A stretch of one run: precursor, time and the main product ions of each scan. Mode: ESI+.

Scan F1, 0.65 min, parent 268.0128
116.9663 ... 27
130.9819 ... 69
136.0618 ... 44
155.0016 ... 38
173.0123 ... 76
180.0115 ... 24
181.0608 ... 23
186.9914 ... 48
196.9924 ... 21
201.0070 ... 41
205.0020 ... 30
219.0178 ... 66
244.9968 ... 80
263.0072 ... 100

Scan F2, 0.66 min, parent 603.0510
155.0015 ... 8
173.0122 ... 14
175.0278 ... 12
186.9914 ... 12
201.0070 ... 49
219.0178 ... 66
237.0279 ... 12
244.9968 ... 72
263.0072 ... 100
264.0106 ... 9
281.1491 ... 18
371.0281 ... 7
415.0183 ... 35
416.0216 ... 7

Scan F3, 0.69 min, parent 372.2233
85.0287 ... 4
86.0974 ... 2
95.0501 ... 2
97.0296 ... 2
103.0755 ... 4
109.0298 ... 2
110.0601 ... 11
122.0601 ... 5
123.0440 ... 3
127.0391 ... 7
138.0550 ... 44
165.1124 ... 9
166.0500 ... 100
194.0451 ... 6

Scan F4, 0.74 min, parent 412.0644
85.0291 ... 2
86.0970 ... 3
140.0693 ... 3
162.9700 ... 2
166.0510 ... 3
176.0132 ... 2
203.0543 ... 2
242.0365 ... 4
247.0240 ... 2
252.9697 ... 2
366.0719 ... 3
376.1556 ... 2
394.1653 ... 3
412.0639 ... 100

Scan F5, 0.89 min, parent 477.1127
133.0619 ... 4
161.0211 ... 100
162.0260 ... 4
166.0517 ... 5
193.0497 ... 5
234.0369 ... 55
266.0682 ... 21
317.1250 ... 4
330.0984 ... 5
331.0836 ... 4
340.0854 ... 6
404.0946 ... 37
405.1051 ... 11
477.1181 ... 5

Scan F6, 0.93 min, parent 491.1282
161.0211 ... 43
162.0253 ... 3
162.0544 ... 4
163.0402 ... 4
168.0306 ... 4
168.0676 ... 6
192.0662 ... 10
251.0737 ... 3
285.0753 ... 5
329.0894 ... 7
330.0937 ... 23
418.1107 ... 100
419.1136 ... 30
464.2581 ... 3

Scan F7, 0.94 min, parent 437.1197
110.0614 ... 20
138.0550 ... 55
139.0390 ... 15
150.0550 ... 50
152.0708 ... 14
163.0391 ... 44
166.0500 ... 100
167.0533 ... 13
195.0769 ... 13
208.0607 ... 15
237.0105 ... 8
258.0754 ... 15
276.0858 ... 14
318.0978 ... 11

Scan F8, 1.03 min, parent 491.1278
160.0391 ... 11
161.0211 ... 49
188.0726 ... 9
192.0631 ... 16
265.0901 ... 11
329.0838 ... 20
330.0941 ... 40
340.0794 ... 25
368.0810 ... 10
386.0916 ... 9
403.1105 ... 13
418.1108 ... 100
419.1153 ... 23
491.1298 ... 33

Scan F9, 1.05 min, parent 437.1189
110.0603 ... 17
138.0550 ... 51
139.0390 ... 18
163.0391 ... 51
166.0500 ... 100
167.0539 ... 9
203.0706 ... 8
230.0815 ... 9
237.0071 ... 11
255.0171 ... 8
258.0760 ... 13
276.0901 ... 10
301.0996 ... 9
429.0715 ... 8

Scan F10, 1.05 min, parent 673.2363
118.0654 ... 2
132.0820 ... 1
144.0809 ... 3
146.0601 ... 20
147.0636 ... 2
159.0939 ... 3
166.0520 ... 1
188.0708 ... 100
189.0742 ... 13
205.0975 ... 31
206.1006 ... 4

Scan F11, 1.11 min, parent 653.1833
136.0631 ... 6
140.0697 ... 9
188.0724 ... 11
192.0661 ... 7
231.0509 ... 10
352.1057 ... 19
396.0970 ... 8
565.1695 ... 13
593.1620 ... 9
621.1616 ... 11
635.1837 ... 8
653.1833 ... 100

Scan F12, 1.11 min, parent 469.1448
110.0601 ... 18
138.0550 ... 100
139.0391 ... 10
140.0683 ... 43
152.0707 ... 19
166.0500 ... 66
203.0702 ... 16
208.0605 ... 25
230.0813 ... 15
258.0759 ... 35
276.0860 ... 14
290.1026 ... 16
314.0645 ... 12
346.0915 ... 11

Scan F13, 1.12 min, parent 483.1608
75.0444 ... 27
138.0551 ... 83
152.0707 ... 25
166.0522 ... 36
196.0606 ... 100
224.0558 ... 34
230.0821 ... 30
238.0713 ... 65
258.0757 ... 56
271.0712 ... 32
290.1027 ... 24
327.0618 ... 34
359.0869 ... 26
405.0921 ... 24

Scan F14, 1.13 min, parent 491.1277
160.0394 ... 15
251.0747 ... 12
265.0881 ... 11
294.0759 ... 9
312.0837 ... 20
340.0794 ... 100
341.0814 ... 20
368.0820 ... 19
386.0932 ... 16
417.1344 ... 12
418.1098 ... 78
419.1232 ... 18
464.2580 ... 9
491.1282 ... 35

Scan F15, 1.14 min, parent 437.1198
110.0601 ... 14
138.0551 ... 46
139.0392 ... 17
150.0571 ... 5
152.0707 ... 8
163.0392 ... 7
166.0500 ... 100
167.0534 ... 12
175.0755 ... 6
203.0704 ... 13
208.0640 ... 8
230.0823 ... 7
258.0757 ... 17
276.0861 ... 8

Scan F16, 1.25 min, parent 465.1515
75.0444 ... 62
124.0759 ... 25
138.0569 ... 17
140.0703 ... 20
152.0708 ... 100
166.0501 ... 26
180.0685 ... 22
181.0397 ... 39
196.0634 ... 21
208.0638 ... 36
230.0830 ... 13
240.0868 ... 31
285.0915 ... 17
345.1116 ... 13

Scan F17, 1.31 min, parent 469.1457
110.0601 ... 18
111.0442 ... 8
138.0550 ... 100
152.0707 ... 20
166.0500 ... 72
167.0536 ... 8
196.0605 ... 12
203.0704 ... 9
208.0605 ... 30
230.0813 ... 8
258.0758 ... 20
317.0770 ... 12
331.0927 ... 8
332.0827 ... 8

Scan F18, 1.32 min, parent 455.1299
96.0453 ... 7
110.0614 ... 19
138.0550 ... 100
139.0393 ... 11
139.0603 ... 12
140.0707 ... 11
152.0724 ... 8
166.0500 ... 66
178.0523 ... 7
196.0603 ... 22
208.0610 ... 9
258.0763 ... 10
276.0906 ... 7
304.0804 ... 10

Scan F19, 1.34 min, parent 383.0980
136.0628 ... 3
138.0552 ... 21
139.0597 ... 7
166.0512 ... 7
185.0423 ... 48
186.0471 ... 4
221.0457 ... 25
222.0471 ... 4
295.0936 ... 4
323.0522 ... 5
323.0871 ... 100
324.0954 ... 13
338.0936 ... 22
339.0940 ... 5

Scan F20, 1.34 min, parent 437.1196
110.0602 ... 12
111.0455 ... 5
122.0605 ... 6
138.0550 ... 58
139.0390 ... 13
150.0552 ... 6
166.0500 ... 100
167.0536 ... 9
175.0757 ... 6
189.0334 ... 5
203.0700 ... 7
230.0847 ... 4
258.0802 ... 8
276.0875 ... 5

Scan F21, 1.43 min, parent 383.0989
110.0610 ... 11
138.0552 ... 65
139.0598 ... 10
166.0517 ... 21
177.0566 ... 7
185.0419 ... 46
185.1194 ... 7
221.0434 ... 18
245.0675 ... 6
251.0702 ... 8
323.0871 ... 100
324.0926 ... 15
338.0921 ... 20
350.1050 ... 7

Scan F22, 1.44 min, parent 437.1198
110.0601 ... 14
111.0442 ... 5
138.0550 ... 56
139.0391 ... 14
150.0551 ... 6
152.0726 ... 5
166.0500 ... 100
167.0533 ... 11
194.0445 ... 6
203.0702 ... 5
208.0608 ... 8
230.0816 ... 6
258.0764 ... 6
276.0865 ... 5

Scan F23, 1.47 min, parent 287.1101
84.0815 ... 1
84.9603 ... 1
86.0973 ... 5
90.9769 ... 5
125.0588 ... 4
127.0877 ... 1
135.0455 ... 2
139.0407 ... 4
166.0516 ... 2
182.0832 ... 2
185.0422 ... 35
186.0480 ... 3
220.9373 ... 2
287.1097 ... 100

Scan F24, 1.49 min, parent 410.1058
110.0614 ... 2
112.0765 ... 9
138.0560 ... 4
140.0707 ... 3
166.0511 ... 8
185.0455 ... 5
213.1265 ... 13
231.0504 ... 3
245.0634 ... 100
246.0695 ... 5
268.0530 ... 2
288.7478 ... 2
338.8570 ... 3
410.1063 ... 59

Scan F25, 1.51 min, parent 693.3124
222.8300 ... 3
267.2189 ... 5
329.0459 ... 4
336.6937 ... 3
423.2824 ... 3
531.2578 ... 27
555.2590 ... 38
556.2727 ... 17
573.2679 ... 100
574.2728 ... 47
684.0658 ... 4
693.3115 ... 30

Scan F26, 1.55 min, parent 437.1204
86.0967 ... 7
110.0602 ... 14
111.0453 ... 6
122.0614 ... 4
123.0456 ... 4
138.0551 ... 55
139.0392 ... 12
139.0605 ... 5
150.0572 ... 7
166.0500 ... 100
167.0537 ... 10
194.0448 ... 5
258.0802 ... 8
353.1711 ... 6

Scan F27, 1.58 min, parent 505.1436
160.0372 ... 29
164.0365 ... 20
166.0520 ... 14
322.0735 ... 12
329.1163 ... 13
340.0807 ... 30
367.0904 ... 30
417.1343 ... 12
427.1213 ... 14
437.1022 ... 7
455.1060 ... 100
456.1099 ... 32
473.1258 ... 15
505.1428 ... 82

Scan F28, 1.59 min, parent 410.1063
84.0814 ... 3
86.0973 ... 3
95.0500 ... 7
112.0757 ... 18
136.0774 ... 9
147.0461 ... 12
172.0986 ... 3
213.1265 ... 3
232.9319 ... 3
245.0632 ... 100
246.0668 ... 16
256.1211 ... 4
274.1331 ... 11
410.1051 ... 69

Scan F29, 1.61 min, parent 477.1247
138.0552 ... 22
139.0629 ... 74
140.0708 ... 52
148.0757 ... 18
152.0707 ... 46
163.0412 ... 15
166.0526 ... 13
181.0608 ... 56
209.0229 ... 18
210.0221 ... 100
226.0208 ... 16
263.0331 ... 74
297.0531 ... 47
338.0648 ... 27

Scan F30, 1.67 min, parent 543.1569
84.0811 ... 24
109.0285 ... 21
110.0602 ... 24
127.0520 ... 13
128.0356 ... 7
138.0551 ... 72
144.0827 ... 41
165.0685 ... 16
166.0500 ... 100
167.0553 ... 6
170.0577 ... 9
194.0448 ... 54
212.0588 ... 12
217.0975 ... 34

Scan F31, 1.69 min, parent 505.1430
160.0371 ... 53
164.0342 ... 11
248.0532 ... 10
298.0730 ... 9
329.1106 ... 13
340.0794 ... 29
367.0906 ... 15
385.1008 ... 31
386.1046 ... 9
417.1271 ... 100
418.1300 ... 25
455.1064 ... 34
456.1095 ... 11
505.1431 ... 52

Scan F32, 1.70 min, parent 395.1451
110.0601 ... 25
138.0550 ... 100
139.0585 ... 9
152.0707 ... 4
163.0391 ... 18
175.0755 ... 3
203.0704 ... 3
208.0610 ... 2
220.0970 ... 2
230.0813 ... 5
240.0869 ... 4
258.0760 ... 16
259.0795 ... 3
290.1021 ... 6

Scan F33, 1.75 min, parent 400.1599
81.0700 ... 2
117.0346 ... 2
123.1168 ... 7
135.0440 ... 3
135.1016 ... 2
140.0704 ... 2
145.0286 ... 7
145.0494 ... 5
163.0390 ... 100
164.0424 ... 12
171.0294 ... 2
177.0547 ... 7
184.0735 ... 2
202.1074 ... 27

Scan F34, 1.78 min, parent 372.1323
84.0809 ... 3
119.0492 ... 4
129.1022 ... 5
135.0441 ... 6
145.0285 ... 8
147.0441 ... 60
148.0474 ... 7
163.0390 ... 100
164.0424 ... 6
166.0499 ... 17
194.0448 ... 61
212.0554 ... 5
255.0174 ... 5
273.0277 ... 4

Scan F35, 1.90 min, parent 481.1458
110.0615 ... 8
120.0824 ... 8
123.0455 ... 11
138.0548 ... 41
147.0438 ... 22
166.0499 ... 100
167.0555 ... 9
168.0659 ... 20
181.0370 ... 71
194.0474 ... 9
196.0604 ... 48
224.0554 ... 15
226.0745 ... 10
239.0258 ... 10

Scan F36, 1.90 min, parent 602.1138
147.0441 ... 38
148.0475 ... 7
150.9913 ... 4
160.0371 ... 8
169.0261 ... 15
177.0071 ... 4
231.0113 ... 31
239.0236 ... 4
248.0528 ... 100
249.0562 ... 14
264.9865 ... 5
287.0543 ... 10
377.0477 ... 15
454.9979 ... 5

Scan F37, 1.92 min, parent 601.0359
86.0965 ... 22
131.0017 ... 14
147.0441 ... 100
150.9915 ... 17
166.0499 ... 21
177.0072 ... 16
178.0499 ... 46
196.0605 ... 21
231.0113 ... 27
239.0237 ... 14
248.0529 ... 94
264.9865 ... 23
377.0476 ... 15
454.9982 ... 27

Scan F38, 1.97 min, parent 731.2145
85.0285 ... 1
124.0394 ... 1
150.0550 ... 10
166.0500 ... 18
167.0536 ... 1
178.0499 ... 100
179.0533 ... 11
194.0448 ... 22
195.0483 ... 2
196.0605 ... 28
197.0639 ... 3
212.0554 ... 8
447.3465 ... 1

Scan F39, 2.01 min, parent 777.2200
123.0440 ... 5
137.0472 ... 5
153.0544 ... 5
166.0499 ... 86
167.0534 ... 8
181.0369 ... 12
194.0448 ... 100
195.0483 ... 11
196.0604 ... 59
197.0638 ... 6
212.0553 ... 35
224.0554 ... 91
225.0592 ... 12
242.0658 ... 19

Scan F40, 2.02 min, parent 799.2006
166.0499 ... 4
185.0421 ... 82
186.0456 ... 6
191.0553 ... 14
203.0525 ... 18
209.9849 ... 4
218.0421 ... 3
231.0476 ... 49
232.0505 ... 3
266.9815 ... 4
396.0898 ... 14
426.1007 ... 100
427.1038 ... 21
495.0839 ... 5

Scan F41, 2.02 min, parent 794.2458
85.0285 ... 4
137.0471 ... 3
153.0544 ... 5
166.0499 ... 18
181.0368 ... 11
194.0448 ... 20
196.0604 ... 61
197.0638 ... 6
212.0553 ... 12
224.0555 ... 100
225.0592 ... 13
242.0658 ... 52
243.0690 ... 6
447.3466 ... 2

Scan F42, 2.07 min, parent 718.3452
84.0809 ... 3
98.0964 ... 8
100.0757 ... 5
155.1179 ... 12
214.1913 ... 5
229.2023 ... 7
251.0700 ... 10
265.0856 ... 17
266.0892 ... 4
464.2538 ... 5
476.2542 ... 4
493.2808 ... 100
494.2839 ... 38
495.2869 ... 5

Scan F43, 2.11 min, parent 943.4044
98.0964 ... 5
112.1133 ... 3
119.0492 ... 3
155.1179 ... 11
214.1914 ... 3
229.2026 ... 6
251.0705 ... 6
265.0857 ... 15
266.0939 ... 3
450.2391 ... 4
464.2545 ... 5
493.2809 ... 100
494.2841 ... 34
495.2892 ... 4

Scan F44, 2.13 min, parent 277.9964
84.9598 ... 100
85.9631 ... 1
86.0965 ... 28
102.9703 ... 18
120.0809 ... 2
120.9809 ... 5
166.0864 ... 2
194.0126 ... 1
220.0583 ... 2
240.0179 ... 4
248.0529 ... 3
258.0282 ... 3
268.0126 ... 2
277.9968 ... 7

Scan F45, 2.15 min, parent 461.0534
84.9598 ... 100
102.9703 ... 24
166.0499 ... 39
194.0127 ... 28
208.9994 ... 21
212.0229 ... 22
224.0231 ... 81
228.0178 ... 20
240.0179 ... 64
242.0336 ... 52
258.0283 ... 49
277.9968 ... 74
296.0072 ... 58
301.0699 ... 24

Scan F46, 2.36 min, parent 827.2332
96.0182 ... 14
97.0260 ... 16
113.0209 ... 20
141.0521 ... 14
157.0472 ... 18
169.0471 ... 27
185.0420 ... 37
230.0423 ... 13
231.0474 ... 32
246.0370 ... 28
379.0873 ... 39
409.0979 ... 100
410.1027 ... 31
440.1162 ... 27

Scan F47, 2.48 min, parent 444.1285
86.0602 ... 23
86.0965 ... 4
145.1013 ... 4
313.0699 ... 28
314.0738 ... 7
325.0710 ... 4
328.0815 ... 100
329.0857 ... 22
341.0663 ... 13
343.0814 ... 30
344.0852 ... 6
382.0926 ... 34
383.0964 ... 9
444.1293 ... 8

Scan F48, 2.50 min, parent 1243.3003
77.0600 ... 1
204.0008 ... 1
287.0543 ... 12
303.0542 ... 1
324.0282 ... 2
325.0338 ... 2
331.0990 ... 14
341.0709 ... 1
519.4175 ... 1
633.1429 ... 100
634.1466 ... 27
635.1563 ... 2
731.2965 ... 2
1080.2638 ... 2

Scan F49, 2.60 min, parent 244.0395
86.0973 ... 8
97.1019 ... 3
125.0973 ... 3
152.0035 ... 3
154.1248 ... 3
166.0516 ... 4
169.0876 ... 3
179.9969 ... 24
186.1492 ... 16
197.0150 ... 6
198.0074 ... 100
198.1876 ... 3
199.0129 ... 6
216.0181 ... 18

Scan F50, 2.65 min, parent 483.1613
138.0552 ... 14
166.0499 ... 29
175.0758 ... 15
196.0605 ... 26
203.0704 ... 27
224.0558 ... 15
230.0814 ... 50
238.0714 ... 16
258.0758 ... 100
259.0796 ... 25
275.1029 ... 16
285.0876 ... 15
290.1020 ... 67
328.0818 ... 16

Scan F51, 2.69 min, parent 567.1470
95.0491 ... 3
97.0284 ... 2
110.0601 ... 13
122.0600 ... 5
123.0441 ... 3
127.0391 ... 4
138.0550 ... 39
139.0583 ... 3
154.0500 ... 2
166.0499 ... 100
167.0535 ... 10
194.0448 ... 25
195.0486 ... 2
447.3467 ... 2

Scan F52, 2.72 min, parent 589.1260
85.0285 ... 12
140.0683 ... 100
141.0738 ... 10
213.0370 ... 46
231.0474 ... 15
259.0418 ... 12
313.0698 ... 13
343.0815 ... 46
378.0793 ... 29
382.0923 ... 73
383.0964 ... 12
396.0893 ... 13
424.0846 ... 17
444.1288 ... 22

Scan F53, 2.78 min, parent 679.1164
299.0551 ... 8
383.0063 ... 8
385.0233 ... 59
386.0255 ... 13
389.0184 ... 14
401.0180 ... 52
402.0294 ... 8
403.0340 ... 100
404.0376 ... 21
413.0185 ... 9
419.0281 ... 17
421.0441 ... 16
469.0443 ... 25
487.0543 ... 23

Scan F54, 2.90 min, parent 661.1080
139.0391 ... 25
166.0500 ... 47
194.0450 ... 25
385.0235 ... 70
389.0181 ... 41
395.0146 ... 39
403.0336 ... 100
404.0375 ... 21
413.0180 ... 63
414.0203 ... 19
421.0460 ... 19
431.0294 ... 67
469.0460 ... 18
487.0548 ... 53

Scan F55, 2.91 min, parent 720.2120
85.0294 ... 26
140.0722 ... 38
152.0707 ... 43
216.0871 ... 100
287.0547 ... 24
299.0542 ... 30
313.0698 ... 62
329.0653 ... 51
341.0714 ... 32
343.0809 ... 62
409.0912 ... 42
427.1014 ... 72
458.1104 ... 34
512.1160 ... 31

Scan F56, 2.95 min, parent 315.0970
217.0609 ... 100
218.0642 ... 14
297.0859 ... 2
297.1597 ... 2
315.0968 ... 19

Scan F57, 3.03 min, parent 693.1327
385.0231 ... 52
386.0273 ... 12
389.0159 ... 15
399.0408 ... 17
401.0174 ... 36
403.0338 ... 100
404.0375 ... 17
417.0508 ... 18
419.0273 ... 13
421.0445 ... 19
441.0601 ... 9
469.0432 ... 21
487.0653 ... 9
501.0709 ... 11

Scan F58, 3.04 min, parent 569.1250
85.0288 ... 3
86.0965 ... 11
125.0014 ... 5
184.0734 ... 100
189.1410 ... 2
303.0895 ... 2
319.0627 ... 5
320.0711 ... 8
347.0588 ... 5
449.0923 ... 5
466.0946 ... 7
467.1041 ... 5
551.1271 ... 5
569.1259 ... 18

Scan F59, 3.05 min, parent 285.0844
91.0553 ... 3
98.0612 ... 7
119.0491 ... 5
120.0420 ... 18
121.0648 ... 34
122.0681 ... 5
147.0441 ... 100
148.0474 ... 21
188.0319 ... 23
216.0269 ... 42
217.0309 ... 5
254.1796 ... 5
268.1903 ... 5
285.0842 ... 77

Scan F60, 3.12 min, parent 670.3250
84.0810 ... 39
119.0492 ... 22
120.0575 ... 15
153.1024 ... 25
184.1473 ... 13
207.0686 ... 37
265.0858 ... 100
266.0889 ... 20
403.0412 ... 12
417.0493 ... 16
448.2236 ... 31
449.2354 ... 11
503.2679 ... 16
670.3240 ... 59

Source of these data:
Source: Zea mays
Instrument: Q-Exactive
Preparation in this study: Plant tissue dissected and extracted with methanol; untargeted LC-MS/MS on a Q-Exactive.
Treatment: untreated control
Material: corn plant tissue
Extract: methanol
Title: Corn-Bacillus Interaction V
